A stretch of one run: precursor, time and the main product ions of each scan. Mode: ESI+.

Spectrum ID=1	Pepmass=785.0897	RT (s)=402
mass & height [%] \\
86.1034 & 4 \\
124.9990 & 3 \\
184.0734 & 100 \\
185.0777 & 15 \\
309.2817 & 14 \\
453.3676 & 4 \\
468.3763 & 11 \\
468.3903 & 2 \\
469.3757 & 10 \\
491.3741 & 6 \\
492.3713 & 10 \\
577.5098 & 8 \\
599.5240 & 12 \\
724.4899 & 7 \\
749.5789 & 13 \\
760.5894 & 35 \\
761.5798 & 32 \\
766.6248 & 6 \\
782.5699 & 10 \\

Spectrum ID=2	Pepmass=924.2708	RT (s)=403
mass & height [%] \\
147.0645 & 1 \\
207.0337 & 1 \\
221.0832 & 1 \\
223.0628 & 2 \\
266.9991 & 4 \\
281.0513 & 7 \\
297.0835 & 2 \\
341.0185 & 10 \\
355.0705 & 30 \\
371.1011 & 26 \\
415.0360 & 1 \\
429.0881 & 26 \\
445.1204 & 15 \\
503.1071 & 4 \\
519.1393 & 4 \\
577.1212 & 1 \\
651.1373 & 1 \\
873.1968 & 1 \\
889.2314 & 13 \\
924.2710 & 100 \\

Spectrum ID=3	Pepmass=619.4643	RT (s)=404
mass & height [%] \\
265.2484 & 2 \\
309.2802 & 100 \\
610.9310 & 10 \\
619.4663 & 64 \\

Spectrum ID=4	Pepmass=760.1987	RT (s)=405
mass & height [%] \\
184.0739 & 41 \\
207.0342 & 6 \\
223.0645 & 7 \\
266.9965 & 11 \\
281.0532 & 10 \\
281.0684 & 3 \\
297.0750 & 7 \\
341.0176 & 11 \\
355.0729 & 46 \\
371.1035 & 41 \\
429.0888 & 10 \\
445.1226 & 8 \\
575.5108 & 5 \\
760.2018 & 100 \\

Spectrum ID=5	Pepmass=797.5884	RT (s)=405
mass & height [%] \\
184.0745 & 30 \\
185.0729 & 3 \\
309.2808 & 3 \\
490.3579 & 3 \\
506.3623 & 2 \\
578.5161 & 2 \\
625.5287 & 7 \\
749.5083 & 7 \\
762.5833 & 6 \\
786.5983 & 100 \\
787.5956 & 3 \\

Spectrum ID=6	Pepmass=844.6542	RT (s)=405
mass & height [%] \\
184.0730 & 12 \\
786.6025 & 100 \\
844.6538 & 19 \\

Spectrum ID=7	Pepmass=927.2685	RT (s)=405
mass & height [%] \\
282.0465 & 5 \\
283.0524 & 2 \\
293.2065 & 6 \\
355.0689 & 17 \\
355.0869 & 4 \\
356.0681 & 17 \\
357.0673 & 8 \\
358.0705 & 2 \\
371.0928 & 7 \\
372.1055 & 16 \\
373.0880 & 7 \\
374.0940 & 15 \\
429.1053 & 6 \\
430.0845 & 3 \\
431.0986 & 7 \\
445.1306 & 3 \\
447.1100 & 3 \\
786.5910 & 4 \\
892.2418 & 7 \\
892.2534 & 4 \\
892.2836 & 6 \\
927.2697 & 100 \\

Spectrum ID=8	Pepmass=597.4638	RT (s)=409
mass & height [%] \\
59.0639 & 23 \\
265.2499 & 4 \\
299.2194 & 2 \\
309.2792 & 100 \\
311.2570 & 2 \\
326.2381 & 5 \\
380.3010 & 4 \\
520.4376 & 3 \\
520.4982 & 4 \\
521.4581 & 3 \\
521.5194 & 2 \\
588.9425 & 4 \\

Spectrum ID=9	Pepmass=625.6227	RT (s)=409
mass & height [%] \\
88.1131 & 11 \\
384.1391 & 2 \\
439.2025 & 5 \\
440.1922 & 9 \\
495.2501 & 2 \\
495.2716 & 11 \\
496.2666 & 20 \\
520.5054 & 11 \\
538.5275 & 3 \\
551.3315 & 5 \\
552.3351 & 18 \\
608.3945 & 100 \\
608.4389 & 3 \\
625.6198 & 11 \\

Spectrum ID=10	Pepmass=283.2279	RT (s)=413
mass & height [%] \\
83.0883 & 6 \\
102.9695 & 9 \\
114.9631 & 44 \\
121.1049 & 2 \\
163.0243 & 4 \\
227.0874 & 10 \\
283.2301 & 100 \\

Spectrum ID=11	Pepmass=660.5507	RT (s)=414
mass & height [%] \\
312.2576 & 1 \\
313.2698 & 4 \\
351.3347 & 3 \\
467.3682 & 19 \\
467.3877 & 13 \\
642.5698 & 1 \\
660.5485 & 100 \\

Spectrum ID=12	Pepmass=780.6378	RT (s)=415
mass & height [%] \\
184.0719 & 4 \\
233.2278 & 2 \\
279.2336 & 3 \\
465.3680 & 3 \\
467.3754 & 25 \\
479.3254 & 2 \\
481.3501 & 6 \\
491.3826 & 3 \\
493.3846 & 7 \\
495.3883 & 3 \\
507.3706 & 62 \\
509.3717 & 3 \\
523.4736 & 2 \\
573.4924 & 3 \\
591.4730 & 3 \\
591.4988 & 31 \\
608.5800 & 3 \\
639.5270 & 2 \\
745.6137 & 3 \\
762.6255 & 6 \\
763.6101 & 40 \\
780.6296 & 100 \\

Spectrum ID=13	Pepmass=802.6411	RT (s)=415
mass & height [%] \\
184.0741 & 38 \\
185.0737 & 4 \\
186.0763 & 2 \\
219.1737 & 8 \\
588.4863 & 3 \\
603.5148 & 3 \\
603.5410 & 15 \\
617.5409 & 7 \\
661.5592 & 5 \\
714.5080 & 2 \\
715.5327 & 5 \\
744.5157 & 2 \\
744.5868 & 100 \\
756.5880 & 5 \\
784.6185 & 3 \\

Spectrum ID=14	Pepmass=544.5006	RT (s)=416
mass & height [%] \\
243.2279 & 2 \\
257.2106 & 7 \\
271.2291 & 6 \\
284.3306 & 2 \\
285.2408 & 27 \\
299.2586 & 31 \\
313.2728 & 2 \\
327.2886 & 13 \\
355.2888 & 2 \\
509.4568 & 80 \\
527.3904 & 9 \\
527.4508 & 11 \\
544.5041 & 100 \\

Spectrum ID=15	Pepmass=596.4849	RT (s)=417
mass & height [%] \\
95.0863 & 3 \\
121.1002 & 4 \\
135.1153 & 4 \\
297.2056 & 11 \\
299.2213 & 10 \\
325.2354 & 4 \\
337.2722 & 4 \\
338.2767 & 3 \\
379.2736 & 8 \\
379.2950 & 5 \\
381.2951 & 13 \\
407.2994 & 4 \\
407.3251 & 10 \\
409.3326 & 21 \\
491.4077 & 31 \\
519.4368 & 4 \\
538.5128 & 4 \\
561.4519 & 3 \\
561.4772 & 4 \\
561.5245 & 11 \\
579.5206 & 7 \\
596.4910 & 100 \\

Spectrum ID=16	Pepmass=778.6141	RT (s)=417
mass & height [%] \\
387.2912 & 17 \\
387.3026 & 5 \\
388.2889 & 18 \\
389.2975 & 15 \\
390.2791 & 9 \\
391.2798 & 11 \\
467.3654 & 6 \\
479.3375 & 6 \\
481.3573 & 15 \\
505.3332 & 8 \\
505.3582 & 22 \\
573.5262 & 6 \\
589.4854 & 10 \\
591.5082 & 6 \\
593.5627 & 11 \\
605.5520 & 14 \\
627.5174 & 7 \\
637.5625 & 45 \\
743.5739 & 21 \\
743.6147 & 24 \\
761.5944 & 33 \\
778.6183 & 100 \\

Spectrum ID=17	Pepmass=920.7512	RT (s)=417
mass & height [%] \\
277.2176 & 3 \\
313.2747 & 4 \\
573.4857 & 4 \\
587.4736 & 4 \\
589.4807 & 7 \\
589.5138 & 3 \\
591.5023 & 6 \\
605.4791 & 3 \\
611.4673 & 10 \\
613.4893 & 3 \\
617.5119 & 3 \\
629.4754 & 21 \\
753.5958 & 7 \\
757.6176 & 4 \\
767.6245 & 5 \\
785.6088 & 5 \\
849.7007 & 14 \\
867.7065 & 100 \\
885.7162 & 43 \\
902.7507 & 3 \\
903.7281 & 3 \\
920.7452 & 65 \\

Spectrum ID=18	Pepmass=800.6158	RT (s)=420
mass & height [%] \\
162.9577 & 1 \\
184.0735 & 15 \\
467.3742 & 1 \\
617.4703 & 1 \\
617.5023 & 1 \\
740.4710 & 2 \\
740.5044 & 2 \\
741.4843 & 11 \\
784.5822 & 1 \\
800.6115 & 100 \\

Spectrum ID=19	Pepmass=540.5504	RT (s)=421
mass & height [%] \\
254.2915 & 3 \\
256.2635 & 11 \\
266.2875 & 10 \\
284.2969 & 17 \\
302.3069 & 3 \\
504.5096 & 4 \\
504.5308 & 3 \\
522.5280 & 100 \\

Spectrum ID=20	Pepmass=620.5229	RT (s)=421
mass & height [%] \\
119.0857 & 3 \\
133.0897 & 2 \\
239.1531 & 7 \\
261.2141 & 15 \\
323.2557 & 4 \\
325.2740 & 51 \\
335.2593 & 65 \\
337.2761 & 6 \\
339.2909 & 13 \\
351.2398 & 4 \\
555.2603 & 28 \\
585.4782 & 91 \\
603.4578 & 9 \\
603.4957 & 100 \\
620.5206 & 63 \\

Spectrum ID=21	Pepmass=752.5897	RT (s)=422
mass & height [%] \\
266.2854 & 3 \\
279.2690 & 3 \\
361.2761 & 2 \\
363.2901 & 6 \\
364.2633 & 41 \\
389.3072 & 100 \\
390.2774 & 3 \\
512.3160 & 7 \\
611.5428 & 30 \\
734.5515 & 4 \\

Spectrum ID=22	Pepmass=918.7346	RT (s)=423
mass & height [%] \\
264.2674 & 10 \\
275.2076 & 3 \\
277.2212 & 3 \\
282.2773 & 2 \\
558.5643 & 6 \\
560.5806 & 3 \\
575.5009 & 4 \\
576.5723 & 38 \\
587.4679 & 8 \\
589.4865 & 16 \\
591.5043 & 4 \\
594.5853 & 5 \\
601.4492 & 4 \\
603.4647 & 7 \\
605.4833 & 2 \\
627.4653 & 16 \\
645.4622 & 2 \\
865.6947 & 5 \\
883.7079 & 66 \\
900.6842 & 42 \\
901.7250 & 7 \\
918.7276 & 100 \\

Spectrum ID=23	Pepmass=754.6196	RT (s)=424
mass & height [%] \\
227.1280 & 7 \\
362.2772 & 3 \\
363.2863 & 3 \\
364.2622 & 4 \\
364.2949 & 2 \\
365.2694 & 3 \\
389.3039 & 9 \\
390.3100 & 11 \\
391.3113 & 12 \\
455.3336 & 2 \\
463.3406 & 6 \\
481.3530 & 20 \\
483.3702 & 9 \\
491.3743 & 3 \\
509.3877 & 7 \\
549.4869 & 15 \\
613.5566 & 100 \\
719.5834 & 21 \\

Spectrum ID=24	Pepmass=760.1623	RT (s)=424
mass & height [%] \\
124.9991 & 3 \\
184.0735 & 100 \\
741.6366 & 4 \\

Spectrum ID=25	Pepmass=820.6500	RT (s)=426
mass & height [%] \\
184.0724 & 44 \\
529.3884 & 3 \\
617.5056 & 2 \\
633.5811 & 6 \\
634.5802 & 6 \\
635.5886 & 24 \\
679.5647 & 19 \\
761.5552 & 4 \\
762.6037 & 100 \\
767.6295 & 5 \\
802.6655 & 4 \\
803.6516 & 5 \\

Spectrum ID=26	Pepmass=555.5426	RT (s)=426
mass & height [%] \\
252.2682 & 2 \\
254.2696 & 4 \\
264.2693 & 24 \\
265.2729 & 45 \\
266.2766 & 30 \\
267.2795 & 12 \\
282.2764 & 3 \\
283.2809 & 9 \\
284.2847 & 6 \\
285.2895 & 2 \\
517.5271 & 2 \\
519.5270 & 12 \\
535.5279 & 12 \\
537.5370 & 100 \\
555.5477 & 28 \\

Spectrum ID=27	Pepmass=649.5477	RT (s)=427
mass & height [%] \\
59.0641 & 30 \\
337.2799 & 2 \\
548.5276 & 4 \\
649.5521 & 100 \\

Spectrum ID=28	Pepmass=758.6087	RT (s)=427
mass & height [%] \\
184.0730 & 18 \\
494.3636 & 1 \\
504.3456 & 2 \\
617.5496 & 17 \\
758.6019 & 100 \\

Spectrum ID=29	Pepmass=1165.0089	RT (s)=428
mass & height [%] \\
574.5187 & 100 \\
613.4829 & 74 \\
1165.0098 & 61 \\

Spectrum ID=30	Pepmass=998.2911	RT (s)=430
mass & height [%] \\
207.0330 & 1 \\
221.0859 & 1 \\
223.0645 & 2 \\
266.9994 & 3 \\
281.0521 & 8 \\
295.1035 & 1 \\
297.0825 & 2 \\
341.0185 & 9 \\
355.0719 & 26 \\
371.1031 & 25 \\
415.0405 & 2 \\
429.0905 & 20 \\
445.1204 & 17 \\
503.1097 & 10 \\
519.1390 & 3 \\
577.1279 & 1 \\
593.1565 & 1 \\
725.1649 & 1 \\
741.1978 & 1 \\
947.2244 & 1 \\
963.2531 & 15 \\
998.2902 & 100 \\

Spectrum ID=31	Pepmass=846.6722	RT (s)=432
mass & height [%] \\
184.0738 & 15 \\
575.5109 & 2 \\
661.6053 & 7 \\
788.6166 & 100 \\
828.6698 & 2 \\
829.6512 & 3 \\

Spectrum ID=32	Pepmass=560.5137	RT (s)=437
mass & height [%] \\
285.2425 & 15 \\
286.2464 & 32 \\
287.2490 & 22 \\
313.2737 & 16 \\
314.2781 & 31 \\
315.2820 & 27 \\
523.4724 & 4 \\
524.4783 & 5 \\
525.4800 & 100 \\
543.4907 & 8 \\
560.5156 & 31 \\

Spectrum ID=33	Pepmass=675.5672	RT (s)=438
mass & height [%] \\
59.0636 & 21 \\
59.0853 & 1 \\
175.1438 & 1 \\
184.0777 & 1 \\
260.2135 & 1 \\
323.1820 & 2 \\
377.2715 & 9 \\
378.2738 & 11 \\
379.2839 & 8 \\
379.2955 & 3 \\
380.2905 & 11 \\
598.4813 & 2 \\
598.5082 & 4 \\
658.5063 & 4 \\
658.5269 & 1 \\
675.5598 & 100 \\

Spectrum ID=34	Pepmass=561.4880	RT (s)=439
mass & height [%] \\
109.1042 & 2 \\
211.2022 & 2 \\
285.2388 & 8 \\
286.2480 & 14 \\
287.2546 & 22 \\
288.2491 & 10 \\
299.2509 & 2 \\
313.2793 & 10 \\
314.2791 & 18 \\
315.2845 & 17 \\
316.2855 & 17 \\
524.4708 & 11 \\
525.4767 & 7 \\
525.5059 & 2 \\
526.4814 & 79 \\
544.5071 & 12 \\
561.4892 & 100 \\

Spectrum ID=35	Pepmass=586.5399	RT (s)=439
mass & height [%] \\
285.2431 & 7 \\
286.2469 & 9 \\
287.2503 & 7 \\
311.2596 & 6 \\
312.2633 & 11 \\
313.2687 & 16 \\
314.2769 & 11 \\
315.2825 & 10 \\
339.2912 & 5 \\
340.2940 & 9 \\
341.2953 & 11 \\
549.4906 & 4 \\
550.4970 & 4 \\
551.4975 & 82 \\
569.5052 & 8 \\
586.5414 & 100 \\

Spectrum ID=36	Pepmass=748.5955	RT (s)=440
mass & height [%] \\
184.0739 & 4 \\
605.5531 & 9 \\
606.5552 & 14 \\
607.5584 & 100 \\

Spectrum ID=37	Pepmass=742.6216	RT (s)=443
mass & height [%] \\
213.1106 & 16 \\
337.2749 & 90 \\
339.2932 & 54 \\
353.3060 & 19 \\
365.3081 & 19 \\
390.2783 & 12 \\
404.2868 & 24 \\
406.3061 & 54 \\
460.2945 & 9 \\
469.3540 & 100 \\
497.3746 & 14 \\
551.5040 & 48 \\
601.5121 & 11 \\
601.5484 & 62 \\
627.5203 & 10 \\
627.5453 & 13 \\
689.5272 & 11 \\
706.6258 & 12 \\
707.5734 & 33 \\
707.5970 & 30 \\
724.5565 & 20 \\
724.6247 & 54 \\

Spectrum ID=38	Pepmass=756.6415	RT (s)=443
mass & height [%] \\
236.2362 & 9 \\
264.2689 & 5 \\
294.3171 & 5 \\
295.3169 & 5 \\
307.3026 & 5 \\
363.2904 & 61 \\
364.2920 & 100 \\
365.2955 & 77 \\
366.2704 & 5 \\
391.3242 & 8 \\
392.2953 & 47 \\
393.2959 & 51 \\
394.2990 & 31 \\
483.3584 & 6 \\
487.2963 & 5 \\
488.3118 & 5 \\
576.5680 & 18 \\
613.5554 & 5 \\
614.5565 & 12 \\
615.5637 & 72 \\
738.5760 & 6 \\
738.6255 & 32 \\

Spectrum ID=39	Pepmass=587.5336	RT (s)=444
mass & height [%] \\
286.2462 & 2 \\
287.2495 & 3 \\
311.2578 & 9 \\
312.2619 & 20 \\
313.2669 & 33 \\
314.2739 & 34 \\
315.2795 & 26 \\
316.2833 & 12 \\
340.2962 & 2 \\
341.2955 & 3 \\
342.2986 & 2 \\
550.4896 & 7 \\
551.4936 & 5 \\
552.4980 & 100 \\
570.5058 & 9 \\
587.5327 & 44 \\

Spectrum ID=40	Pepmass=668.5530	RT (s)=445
mass & height [%] \\
100.1147 & 8 \\
102.0916 & 9 \\
102.1267 & 10 \\
123.1180 & 2 \\
219.2062 & 3 \\
311.2572 & 8 \\
313.2670 & 15 \\
395.2852 & 13 \\
397.2921 & 20 \\
437.3637 & 5 \\
549.4866 & 100 \\
650.6038 & 9 \\

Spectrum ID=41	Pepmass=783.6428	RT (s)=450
mass & height [%] \\
171.1012 & 2 \\
184.0744 & 2 \\
227.1284 & 10 \\
228.1316 & 3 \\
262.2543 & 1 \\
390.3101 & 1 \\
392.3191 & 1 \\
483.3699 & 16 \\
484.3737 & 23 \\
491.3747 & 5 \\
492.3783 & 7 \\
509.3845 & 15 \\
510.3882 & 27 \\
577.5223 & 7 \\
578.5227 & 28 \\
603.5919 & 2 \\
642.5895 & 3 \\
747.6036 & 1 \\
748.6182 & 33 \\
765.6446 & 3 \\
766.6293 & 4 \\
783.6536 & 100 \\

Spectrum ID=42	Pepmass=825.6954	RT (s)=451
mass & height [%] \\
184.0742 & 12 \\
491.3681 & 1 \\
494.3907 & 2 \\
494.4163 & 1 \\
495.4038 & 1 \\
507.3788 & 1 \\
523.4732 & 1 \\
534.4279 & 1 \\
550.4954 & 1 \\
562.4589 & 1 \\
569.4634 & 2 \\
576.5078 & 2 \\
578.5296 & 1 \\
602.5266 & 2 \\
617.5160 & 1 \\
618.5208 & 2 \\
684.5958 & 1 \\
790.6313 & 2 \\
790.6757 & 1 \\
807.6520 & 2 \\
808.6396 & 1 \\
825.6841 & 100 \\

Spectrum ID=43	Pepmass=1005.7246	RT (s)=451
mass & height [%] \\
227.2016 & 5 \\
309.2823 & 17 \\
413.2694 & 9 \\
615.4967 & 41 \\
709.5648 & 4 \\
709.5956 & 1 \\
952.7442 & 3 \\
970.7386 & 3 \\
997.2211 & 2 \\
1005.7275 & 100 \\

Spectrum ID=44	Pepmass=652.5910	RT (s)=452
mass & height [%] \\
59.0638 & 100 \\
60.0668 & 10 \\
60.0849 & 23 \\
263.2366 & 8 \\
313.2735 & 12 \\
353.2749 & 21 \\
354.2754 & 51 \\
355.2809 & 29 \\
379.2797 & 23 \\
380.2914 & 42 \\
381.2908 & 51 \\
408.3048 & 6 \\
409.3192 & 19 \\
464.3841 & 8 \\
490.4015 & 12 \\
546.4685 & 12 \\
547.4595 & 30 \\
574.4967 & 25 \\
575.4964 & 91 \\
635.4982 & 9 \\
635.5281 & 17 \\
650.4863 & 6 \\

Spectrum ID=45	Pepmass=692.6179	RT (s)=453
mass & height [%] \\
55.0568 & 1 \\
83.0874 & 2 \\
100.1143 & 33 \\
262.2566 & 1 \\
295.1929 & 1 \\
319.1964 & 15 \\
320.1967 & 13 \\
375.2223 & 4 \\
376.2124 & 1 \\
376.2238 & 6 \\
393.2315 & 3 \\
495.2639 & 5 \\
551.3335 & 5 \\
577.5125 & 9 \\
577.5321 & 12 \\
607.3990 & 6 \\
631.4759 & 5 \\
632.4476 & 10 \\
632.4664 & 18 \\
663.4650 & 4 \\
692.6224 & 100 \\

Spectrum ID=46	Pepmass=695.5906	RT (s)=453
mass & height [%] \\
422.3000 & 4 \\
575.4958 & 3 \\
576.5112 & 12 \\
580.5369 & 100 \\

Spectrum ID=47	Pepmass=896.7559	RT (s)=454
mass & height [%] \\
313.2736 & 5 \\
453.3641 & 10 \\
463.3429 & 10 \\
467.3765 & 11 \\
477.3571 & 10 \\
481.3914 & 11 \\
491.3700 & 6 \\
505.3870 & 8 \\
547.4679 & 10 \\
563.4681 & 6 \\
571.4726 & 9 \\
575.5027 & 11 \\
591.4959 & 5 \\
605.4787 & 10 \\
633.5027 & 4 \\
715.5891 & 6 \\
733.6029 & 11 \\
761.6239 & 10 \\
825.7020 & 13 \\
827.7134 & 47 \\
843.7064 & 21 \\
896.7565 & 100 \\

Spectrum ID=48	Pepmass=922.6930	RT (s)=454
mass & height [%] \\
491.3630 & 12 \\
530.3965 & 12 \\
531.3951 & 16 \\
574.4948 & 19 \\
575.4988 & 32 \\
589.4681 & 14 \\
590.4785 & 11 \\
591.4988 & 31 \\
607.4918 & 15 \\
613.4747 & 20 \\
631.4860 & 42 \\
729.5964 & 12 \\
755.6068 & 21 \\
768.6302 & 17 \\
769.6178 & 44 \\
787.6415 & 31 \\
851.7172 & 22 \\
853.7283 & 62 \\
869.7211 & 100 \\
887.6957 & 16 \\
887.7350 & 56 \\
905.7449 & 23 \\

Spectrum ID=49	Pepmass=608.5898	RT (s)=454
mass & height [%] \\
311.2610 & 19 \\
313.2706 & 27 \\
335.2592 & 12 \\
337.2504 & 4 \\
337.2737 & 16 \\
337.2870 & 4 \\
339.2881 & 4 \\
383.1476 & 8 \\
384.1318 & 3 \\
384.1526 & 26 \\
439.2057 & 25 \\
440.2096 & 30 \\
495.2640 & 30 \\
496.2700 & 100 \\
496.3033 & 5 \\
520.5029 & 7 \\
551.3275 & 15 \\
552.3109 & 19 \\
552.3322 & 50 \\
573.4858 & 41 \\
575.5172 & 10 \\
591.4929 & 42 \\

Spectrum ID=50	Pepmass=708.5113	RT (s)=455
mass & height [%] \\
327.0785 & 2 \\
383.1361 & 5 \\
411.3205 & 3 \\
435.3010 & 4 \\
435.3152 & 3 \\
439.2029 & 8 \\
495.2664 & 31 \\
551.2960 & 3 \\
551.3301 & 32 \\
575.4825 & 5 \\
575.5140 & 10 \\
607.3909 & 43 \\
663.4564 & 71 \\
667.2437 & 3 \\
708.5098 & 100 \\

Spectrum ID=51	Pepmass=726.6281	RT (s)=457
mass & height [%] \\
311.2607 & 8 \\
313.2779 & 7 \\
337.2827 & 9 \\
339.2965 & 8 \\
427.3506 & 6 \\
435.3443 & 17 \\
437.3683 & 11 \\
439.3965 & 6 \\
453.3594 & 38 \\
455.3736 & 22 \\
481.3873 & 21 \\
521.4626 & 11 \\
523.4717 & 6 \\
549.4915 & 39 \\
550.5060 & 5 \\
551.4949 & 6 \\
641.5029 & 7 \\
641.5247 & 7 \\
664.4846 & 5 \\
691.5860 & 63 \\
709.5934 & 30 \\
726.6202 & 100 \\

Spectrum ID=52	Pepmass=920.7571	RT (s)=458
mass & height [%] \\
467.3741 & 7 \\
489.3602 & 6 \\
529.3864 & 6 \\
573.4941 & 8 \\
575.5016 & 5 \\
589.4822 & 8 \\
590.4858 & 4 \\
591.4970 & 10 \\
595.4717 & 4 \\
611.4695 & 6 \\
629.4766 & 15 \\
647.4880 & 4 \\
727.5825 & 5 \\
767.6179 & 10 \\
785.6310 & 6 \\
849.7038 & 6 \\
851.7136 & 17 \\
867.7055 & 24 \\
869.7119 & 4 \\
885.7132 & 25 \\
903.7228 & 6 \\
920.7520 & 100 \\

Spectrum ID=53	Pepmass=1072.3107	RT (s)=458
mass & height [%] \\
221.0849 & 1 \\
223.0651 & 1 \\
267.0007 & 2 \\
281.0533 & 6 \\
295.1047 & 1 \\
297.0840 & 1 \\
341.0197 & 6 \\
355.0712 & 20 \\
371.1027 & 17 \\
415.0392 & 1 \\
429.0885 & 13 \\
445.1210 & 13 \\
503.1094 & 6 \\
519.1398 & 2 \\
577.1271 & 2 \\
1021.2374 & 1 \\
1037.2694 & 12 \\
1072.3062 & 100 \\

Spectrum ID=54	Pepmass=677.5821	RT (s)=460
mass & height [%] \\
59.0640 & 100 \\
261.2199 & 6 \\
263.2410 & 6 \\
378.2755 & 7 \\
379.2877 & 76 \\
380.2878 & 81 \\
381.3007 & 7 \\
382.3094 & 8 \\
383.3228 & 6 \\
406.2984 & 4 \\
489.3895 & 12 \\
490.3989 & 14 \\
544.4421 & 5 \\
579.5332 & 18 \\
600.5059 & 47 \\
642.5152 & 6 \\
660.5276 & 55 \\

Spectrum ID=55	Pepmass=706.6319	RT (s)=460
mass & height [%] \\
88.0776 & 4 \\
88.1139 & 77 \\
334.1822 & 4 \\
646.4523 & 4 \\
706.6356 & 100 \\

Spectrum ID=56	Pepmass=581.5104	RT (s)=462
mass & height [%] \\
226.2548 & 3 \\
236.2421 & 10 \\
251.2527 & 14 \\
264.2679 & 11 \\
265.2568 & 4 \\
268.2712 & 4 \\
325.2854 & 7 \\
337.2674 & 3 \\
337.2809 & 6 \\
338.2738 & 18 \\
339.2840 & 5 \\
563.5014 & 100 \\
563.5637 & 38 \\
581.5137 & 36 \\

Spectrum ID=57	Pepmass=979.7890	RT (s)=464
mass & height [%] \\
59.0643 & 2 \\
603.5261 & 2 \\
613.4775 & 2 \\
717.0750 & 1 \\
743.5366 & 1 \\
787.6016 & 1 \\
836.6725 & 1 \\
868.7128 & 1 \\
944.7491 & 5 \\
962.6761 & 3 \\
979.7924 & 100 \\

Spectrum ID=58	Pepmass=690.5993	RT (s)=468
mass & height [%] \\
59.0634 & 2 \\
340.2974 & 4 \\
368.2845 & 1 \\
549.4931 & 19 \\
574.4785 & 2 \\
575.4993 & 37 \\
608.4655 & 7 \\
690.6024 & 100 \\

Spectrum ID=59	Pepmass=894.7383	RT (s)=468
mass & height [%] \\
465.3552 & 4 \\
467.3734 & 2 \\
521.3849 & 2 \\
547.4696 & 3 \\
549.4876 & 17 \\
551.5047 & 2 \\
563.4663 & 8 \\
575.5013 & 2 \\
577.4448 & 2 \\
585.4562 & 3 \\
587.4688 & 7 \\
589.4822 & 2 \\
591.4960 & 8 \\
603.4620 & 15 \\
605.4775 & 4 \\
631.4963 & 3 \\
825.6936 & 5 \\
841.6972 & 12 \\
843.7054 & 4 \\
859.7000 & 15 \\
877.7044 & 2 \\
894.7344 & 100 \\

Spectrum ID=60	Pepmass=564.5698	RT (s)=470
mass & height [%] \\
109.1001 & 1 \\
110.1056 & 1 \\
111.1164 & 1 \\
193.0027 & 2 \\
210.1488 & 4 \\
252.2699 & 2 \\
266.2851 & 29 \\
270.2730 & 2 \\
282.3120 & 2 \\
284.2937 & 6 \\
298.3079 & 12 \\
298.3315 & 1 \\
361.1725 & 3 \\
361.1956 & 2 \\
544.8243 & 1 \\
546.5222 & 2 \\
546.5597 & 32 \\
546.5976 & 2 \\
547.3043 & 5 \\
547.3835 & 22 \\
547.4930 & 5 \\
564.5696 & 100 \\

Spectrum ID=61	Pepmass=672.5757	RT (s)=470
mass & height [%] \\
85.1057 & 2 \\
104.0724 & 17 \\
239.2365 & 11 \\
313.2785 & 6 \\
355.2743 & 4 \\
355.2863 & 6 \\
381.2994 & 25 \\
398.2857 & 7 \\
399.3054 & 14 \\
551.4678 & 5 \\
551.5009 & 100 \\
551.5394 & 5 \\
637.5276 & 9 \\
672.5777 & 88 \\

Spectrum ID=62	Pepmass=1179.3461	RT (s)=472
mass & height [%] \\
133.0872 & 1 \\
309.2794 & 13 \\
310.2849 & 2 \\
463.2612 & 1 \\
575.5065 & 1 \\
608.4746 & 1 \\
610.5267 & 1 \\
626.5422 & 1 \\
696.5377 & 1 \\
727.5064 & 1 \\
1144.8094 & 1 \\
1170.8296 & 4 \\
1175.5715 & 1 \\
1179.3445 & 100 \\

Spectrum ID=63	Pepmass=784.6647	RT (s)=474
mass & height [%] \\
184.0715 & 3 \\
219.1749 & 6 \\
236.2374 & 2 \\
252.2726 & 3 \\
264.2680 & 16 \\
309.2791 & 25 \\
392.3093 & 3 \\
393.3288 & 4 \\
451.3428 & 4 \\
511.3974 & 4 \\
549.4872 & 5 \\
551.4952 & 3 \\
577.5228 & 6 \\
586.5985 & 8 \\
588.6044 & 3 \\
599.4956 & 3 \\
604.6035 & 31 \\
643.5858 & 5 \\
749.6122 & 4 \\
749.6425 & 7 \\
766.6501 & 75 \\
784.6573 & 100 \\

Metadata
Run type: pooled QC
Method: positive ion mode
Dataset: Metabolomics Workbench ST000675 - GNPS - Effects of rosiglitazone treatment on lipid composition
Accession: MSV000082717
